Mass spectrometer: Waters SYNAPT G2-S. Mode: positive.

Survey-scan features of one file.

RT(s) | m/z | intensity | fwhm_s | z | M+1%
776 | 250.176 | 7.2e2 | 33 | - | -
776 | 457.297 | 6.9e2 | 22 | - | -
776 | 818.398 | 6.7e2 | 17 | - | -
776 | 709.594 | 6.7e2 | 41 | - | -
776 | 69.987 | 6.7e2 | 36 | - | -
776 | 122.957 | 6.3e2 | 80 | - | -
776 | 692.524 | 6.1e2 | 16 | - | -
776 | 88.995 | 6.0e2 | 27 | - | -
776 | 717.587 | 5.5e2 | 35 | - | -
776 | 610.204 | 5.4e2 | 82 | - | -
776 | 733.585 | 5.3e2 | 19 | - | -
776 | 716.584 | 5.1e2 | 11 | - | -
776 | 245.225 | 5.0e2 | 39 | - | -
776 | 599.457 | 4.0e2 | 21 | - | -
779 | 137.959 | 7.2e2 | 48 | - | -
779 | 371.104 | 7.1e2 | 13 | - | -
779 | 387.143 | 6.1e2 | 19 | - | -
779 | 731.552 | 5.4e2 | 22 | - | -
779 | 138.974 | 5.2e2 | 18 | - | -
779 | 207.029 | 4.8e2 | 15 | - | -
779 | 244.882 | 4.4e2 | 26 | - | -
779 | 179.088 | 3.6e2 | 13 | - | -
781 | 356.074 | 6.7e2 | 35 | - | -
781 | 169.140 | 5.4e2 | 53 | - | -
781 | 584.492 | 5.4e2 | 28 | - | -
781 | 215.121 | 5.4e2 | 54 | - | -
781 | 509.335 | 5.2e2 | 25 | - | -
781 | 114.085 | 5.1e2 | 58 | - | -
781 | 133.968 | 4.6e2 | 23 | - | -
783 | 770.331 | 7.2e2 | 55 | - | -
783 | 649.358 | 6.8e2 | 12 | - | -
783 | 413.297 | 6.5e2 | 25 | - | -
783 | 510.903 | 6.1e2 | 18 | - | -
783 | 704.575 | 5.6e2 | 25 | - | -
783 | 693.549 | 5.2e2 | 15 | - | -
783 | 628.520 | 4.4e2 | 23 | - | -
785 | 174.085 | 7.0e2 | 47 | - | -
785 | 818.656 | 5.3e2 | 21 | 1 | 66
785 | 425.256 | 4.5e2 | 18 | - | -
785 | 142.985 | 4.3e2 | 14 | - | -
787 | 158.091 | 6.2e2 | 60 | - | -
787 | 774.623 | 5.1e2 | 22 | - | -
787 | 71.079 | 3.8e2 | 21 | - | -
791 | 128.112 | 6.0e2 | 89 | - | -
791 | 607.382 | 5.1e2 | 39 | - | -
791 | 340.324 | 4.3e2 | 35 | - | -
791 | 313.276 | 3.8e2 | 14 | - | -
791 | 561.248 | 3.6e2 | 17 | - | -
793 | 664.545 | 7.0e2 | 9 | - | -
793 | 615.469 | 6.9e2 | 20 | - | -
793 | 469.366 | 6.6e2 | 20 | - | -
793 | 583.487 | 4.6e2 | 35 | - | -
795 | 818.390 | 7.0e2 | 95 | - | -
795 | 187.093 | 6.5e2 | 36 | - | -
795 | 499.349 | 6.4e2 | 14 | - | -
795 | 139.117 | 4.1e2 | 10 | - | -
795 | 459.280 | 3.8e2 | 27 | - | -
797 | 275.164 | 5.2e2 | 31 | - | -
797 | 166.092 | 4.9e2 | 57 | - | -
797 | 749.564 | 3.0e2 | 16 | - | -
799 | 523.486 | 6.2e2 | 106 | - | -
799 | 459.187 | 5.9e2 | 39 | - | -
799 | 719.564 | 5.9e2 | 20 | - | -
799 | 685.459 | 5.6e2 | 65 | - | -
799 | 369.302 | 5.5e2 | 54 | - | -
799 | 565.538 | 5.4e2 | 16 | - | -
799 | 125.065 | 5.3e2 | 87 | - | -
799 | 397.300 | 5.1e2 | 16 | - | -
799 | 575.260 | 4.8e2 | 64 | - | -
799 | 640.555 | 4.6e2 | 14 | - | -
799 | 377.171 | 3.8e2 | 20 | - | -
801 | 572.432 | 5.3e2 | 14 | - | -
801 | 113.053 | 4.9e2 | 18 | - | -
804 | 488.370 | 6.1e2 | 58 | - | -
804 | 789.638 | 4.8e2 | 27 | - | -
804 | 748.592 | 4.0e2 | 18 | - | -
806 | 280.096 | 6.7e2 | 111 | - | -
806 | 371.168 | 6.0e2 | 50 | - | -
806 | 279.232 | 4.5e2 | 39 | - | -
806 | 154.129 | 4.3e2 | 54 | - | -
806 | 203.124 | 3.9e2 | 22 | - | -
808 | 598.507 | 6.1e2 | 19 | - | -
808 | 712.634 | 5.3e2 | 35 | - | -
808 | 723.171 | 5.1e2 | 14 | - | -
808 | 206.134 | 4.9e2 | 22 | - | -
808 | 699.623 | 4.6e2 | 16 | - | -
810 | 689.560 | 7.0e2 | 21 | - | -
810 | 591.236 | 6.7e2 | 39 | - | -
810 | 701.434 | 6.5e2 | 64 | - | -
810 | 824.349 | 6.2e2 | 58 | - | -
810 | 771.328 | 5.9e2 | 45 | - | -
810 | 350.258 | 5.3e2 | 77 | - | -
810 | 395.175 | 5.0e2 | 21 | - | -
810 | 118.059 | 4.8e2 | 21 | - | -
812 | 91.498 | 7.2e2 | 53 | - | -
812 | 250.178 | 7.1e2 | 18 | - | -
812 | 117.064 | 5.8e2 | 11 | - | -
812 | 283.080 | 5.1e2 | 13 | - | -
812 | 443.344 | 4.4e2 | 27 | - | -
812 | 893.598 | 3.1e2 | 14 | - | -
814 | 720.562 | 6.0e2 | 39 | - | -
814 | 227.125 | 5.8e2 | 21 | - | -
814 | 396.214 | 5.5e2 | 23 | - | -
814 | 435.377 | 4.7e2 | 17 | - | -
814 | 591.404 | 3.4e2 | 22 | - | -
818 | 554.480 | 6.5e2 | 11 | - | -
818 | 570.474 | 5.4e2 | 64 | - | -
818 | 193.141 | 5.3e2 | 25 | - | -
818 | 400.260 | 4.6e2 | 27 | - | -
818 | 325.274 | 4.6e2 | 25 | - | -
820 | 125.084 | 6.3e2 | 60 | - | -
820 | 427.290 | 4.7e2 | 33 | - | -
820 | 682.659 | 4.7e2 | 20 | - | -
820 | 737.587 | 3.4e2 | 18 | - | -
822 | 746.555 | 6.1e2 | 43 | - | -
822 | 211.140 | 5.8e2 | 29 | - | -
822 | 663.448 | 5.8e2 | 15 | - | -
822 | 678.504 | 5.7e2 | 41 | - | -
822 | 275.164 | 5.1e2 | 54 | - | -
822 | 429.304 | 4.5e2 | 18 | - | -
822 | 552.523 | 4.3e2 | 54 | - | -
822 | 159.061 | 3.5e2 | 23 | - | -
824 | 550.482 | 6.4e2 | 23 | - | -
824 | 640.560 | 5.3e2 | 21 | - | -
826 | 469.338 | 7.0e2 | 21 | - | -
826 | 165.072 | 6.3e2 | 50 | - | -
826 | 467.286 | 6.2e2 | 16 | - | -
826 | 421.236 | 5.8e2 | 16 | - | -
826 | 561.251 | 5.1e2 | 25 | - | -
826 | 611.268 | 4.9e2 | 23 | - | -
826 | 511.410 | 4.9e2 | 12 | - | -
826 | 81.038 | 4.9e2 | 29 | - | -
826 | 483.360 | 4.3e2 | 14 | - | -
826 | 755.355 | 3.3e2 | 19 | - | -
829 | 229.139 | 7.2e2 | 47 | - | -
829 | 220.152 | 6.9e2 | 56 | - | -
829 | 535.266 | 6.7e2 | 87 | - | -
829 | 490.223 | 6.5e2 | 23 | - | -
829 | 152.077 | 6.4e2 | 37 | - | -
829 | 113.101 | 6.2e2 | 29 | - | -
829 | 167.982 | 6.2e2 | 69 | - | -
829 | 164.077 | 6.1e2 | 29 | - | -
829 | 142.984 | 5.9e2 | 20 | - | -
829 | 196.152 | 5.1e2 | 33 | - | -
829 | 730.567 | 4.9e2 | 25 | - | -
829 | 751.602 | 4.7e2 | 21 | - | -
829 | 208.152 | 4.6e2 | 39 | - | -
829 | 842.675 | 3.5e2 | 16 | - | -
831 | 469.363 | 6.6e2 | 45 | - | -
831 | 539.928 | 6.4e2 | 22 | - | -
831 | 187.093 | 6.2e2 | 46 | - | -
831 | 467.237 | 6.0e2 | 23 | - | -
831 | 114.085 | 5.6e2 | 35 | - | -
831 | 405.270 | 5.5e2 | 16 | - | -
831 | 453.366 | 5.1e2 | 48 | - | -
831 | 137.982 | 4.7e2 | 39 | - | -
831 | 662.492 | 4.4e2 | 20 | - | -
831 | 142.091 | 4.3e2 | 22 | - | -
831 | 200.089 | 4.2e2 | 81 | - | -
831 | 656.534 | 4.0e2 | 19 | - | -
833 | 137.101 | 7.0e2 | 27 | - | -
833 | 468.388 | 5.9e2 | 14 | - | -
833 | 108.049 | 4.3e2 | 62 | - | -
833 | 610.204 | 4.0e2 | 18 | - | -
835 | 745.568 | 7.0e2 | 19 | - | -
835 | 694.538 | 7.0e2 | 35 | - | -
835 | 718.598 | 6.4e2 | 31 | - | -
835 | 271.103 | 6.0e2 | 10 | - | -
835 | 455.346 | 5.8e2 | 58 | - | -
835 | 322.181 | 5.5e2 | 33 | - | -
835 | 751.507 | 4.1e2 | 14 | - | -
835 | 245.150 | 4.0e2 | 39 | - | -
835 | 85.094 | 3.0e2 | 12 | - | -
837 | 113.064 | 6.8e2 | 83 | - | -
837 | 600.465 | 5.7e2 | 31 | - | -
837 | 118.058 | 5.1e2 | 29 | - | -
837 | 661.524 | 4.6e2 | 35 | - | -
837 | 337.109 | 4.3e2 | 19 | - | -
837 | 125.965 | 3.9e2 | 16 | - | -
837 | 357.073 | 3.7e2 | 10 | - | -
837 | 135.085 | 3.2e2 | 37 | - | -
839 | 313.275 | 7.1e2 | 41 | - | -
839 | 166.129 | 6.2e2 | 54 | - | -
839 | 383.335 | 6.0e2 | 31 | - | -
839 | 123.060 | 5.9e2 | 29 | - | -
839 | 401.348 | 5.0e2 | 12 | - | -
839 | 132.049 | 5.0e2 | 21 | - | -
839 | 121.057 | 4.3e2 | 23 | - | -
839 | 113.053 | 4.0e2 | 21 | - | -
839 | 137.958 | 3.7e2 | 20 | - | -
839 | 402.371 | 3.4e2 | 18 | - | -
843 | 230.138 | 7.2e2 | 89 | - | -
843 | 271.155 | 5.6e2 | 31 | - | -
843 | 717.532 | 5.3e2 | 54 | - | -
843 | 247.164 | 4.6e2 | 21 | - | -
843 | 538.507 | 3.2e2 | 16 | - | -
845 | 737.585 | 4.6e2 | 29 | - | -
845 | 341.021 | 3.2e2 | 25 | - | -
847 | 193.104 | 7.2e2 | 20 | - | -
847 | 684.605 | 6.3e2 | 29 | - | -
847 | 654.624 | 5.9e2 | 19 | - | -
847 | 577.461 | 5.2e2 | 31 | - | -
847 | 756.658 | 3.2e2 | 19 | - | -
849 | 723.080 | 6.8e2 | 48 | - | -
849 | 740.668 | 4.3e2 | 21 | - | -
849 | 684.228 | 4.2e2 | 13 | - | -
849 | 615.471 | 3.8e2 | 39 | - | -
851 | 537.502 | 7.0e2 | 100 | - | -
851 | 620.528 | 6.7e2 | 25 | - | -
851 | 678.502 | 6.4e2 | 23 | - | -
851 | 664.484 | 6.1e2 | 23 | - | -
851 | 707.507 | 4.1e2 | 14 | - | -
851 | 160.081 | 4.1e2 | 27 | - | -
851 | 218.150 | 4.0e2 | 40 | - | -
851 | 685.231 | 3.6e2 | 25 | - | -
853 | 214.250 | 7.0e2 | 56 | - | -
853 | 459.286 | 6.4e2 | 29 | - | -
853 | 712.636 | 6.2e2 | 39 | - | -
853 | 371.109 | 5.9e2 | 19 | - | -
853 | 471.378 | 4.0e2 | 22 | - | -
853 | 227.125 | 3.6e2 | 23 | - | -
856 | 763.579 | 7.0e2 | 14 | - | -
856 | 536.179 | 6.5e2 | 14 | - | -
856 | 232.808 | 6.1e2 | 18 | - | -
856 | 297.216 | 5.8e2 | 25 | - | -
856 | 427.315 | 5.7e2 | 18 | - | -
856 | 702.528 | 5.3e2 | 31 | - | -
856 | 625.489 | 4.2e2 | 14 | - | -
856 | 313.215 | 4.0e2 | 20 | - | -
856 | 332.333 | 3.4e2 | 16 | - | -
858 | 731.551 | 6.6e2 | 70 | - | -
858 | 421.241 | 6.5e2 | 33 | - | -
858 | 469.339 | 6.1e2 | 23 | - | -
858 | 776.263 | 6.0e2 | 87 | - | -
858 | 216.121 | 5.9e2 | 54 | - | -
858 | 146.992 | 5.7e2 | 52 | - | -
858 | 506.197 | 5.7e2 | 25 | - | -
858 | 725.167 | 5.2e2 | 16 | - | -
858 | 354.287 | 5.0e2 | 16 | - | -
858 | 484.262 | 4.9e2 | 33 | - | -
858 | 747.602 | 4.6e2 | 23 | - | -
858 | 751.602 | 4.6e2 | 17 | - | -
858 | 715.615 | 4.4e2 | 10 | - | -
858 | 268.849 | 4.3e2 | 14 | - | -
858 | 889.786 | 4.3e2 | 24 | - | -
858 | 850.287 | 3.1e2 | 19 | - | -
860 | 723.174 | 6.3e2 | 14 | - | -
860 | 519.193 | 5.7e2 | 27 | - | -
860 | 568.495 | 5.7e2 | 12 | - | -
860 | 403.117 | 5.3e2 | 33 | - | -
860 | 689.500 | 5.1e2 | 10 | - | -
860 | 471.298 | 4.5e2 | 21 | - | -
860 | 703.240 | 4.4e2 | 14 | - | -
860 | 664.532 | 4.2e2 | 18 | - | -
860 | 649.424 | 3.9e2 | 17 | - | -
860 | 798.193 | 3.6e2 | 12 | - | -
862 | 599.461 | 6.1e2 | 56 | - | -
862 | 717.527 | 6.0e2 | 17 | - | -
862 | 443.265 | 5.8e2 | 14 | - | -
862 | 611.202 | 5.1e2 | 14 | - | -
862 | 693.559 | 4.8e2 | 31 | - | -
864 | 451.182 | 7.3e2 | 29 | - | -
864 | 242.923 | 7.2e2 | 16 | - | -
864 | 748.584 | 6.8e2 | 16 | - | -
864 | 122.918 | 6.3e2 | 21 | - | -
864 | 721.553 | 5.9e2 | 44 | - | -
864 | 785.309 | 5.9e2 | 17 | - | -
864 | 777.265 | 5.8e2 | 69 | - | -
864 | 158.958 | 5.4e2 | 17 | - | -
864 | 106.944 | 4.6e2 | 11 | - | -
864 | 479.284 | 4.5e2 | 16 | - | -
864 | 417.341 | 3.6e2 | 19 | - | -
864 | 256.129 | 2.8e2 | 20 | - | -
866 | 823.349 | 7.0e2 | 29 | - | -
866 | 610.205 | 6.9e2 | 19 | - | -
866 | 427.288 | 6.8e2 | 48 | - | -
866 | 90.970 | 6.0e2 | 14 | - | -
866 | 797.196 | 5.6e2 | 29 | - | -
866 | 731.606 | 4.8e2 | 12 | - | -
866 | 775.614 | 4.6e2 | 48 | - | -
866 | 779.541 | 3.2e2 | 14 | - | -
870 | 605.422 | 3.8e2 | 22 | - | -
872 | 327.202 | 4.2e2 | 17 | - | -
874 | 166.093 | 5.7e2 | 32 | - | -
874 | 137.102 | 5.6e2 | 17 | - | -
874 | 199.993 | 5.1e2 | 14 | - | -
874 | 357.244 | 4.4e2 | 23 | - | -
876 | 145.974 | 7.0e2 | 9 | - | -
876 | 123.085 | 5.2e2 | 9 | - | -
878 | 161.007 | 6.0e2 | 7 | - | -
878 | 280.100 | 3.0e2 | 14 | - | -
883 | 531.270 | 6.1e2 | 10 | - | -
884 | 192.937 | 3.5e2 | 10 | - | -
886 | 422.154 | 2.5e2 | 8 | - | -
888 | 131.999 | 2.6e2 | 8 | - | -
889 | 986.391 | 2.2e2 | 6 | - | -
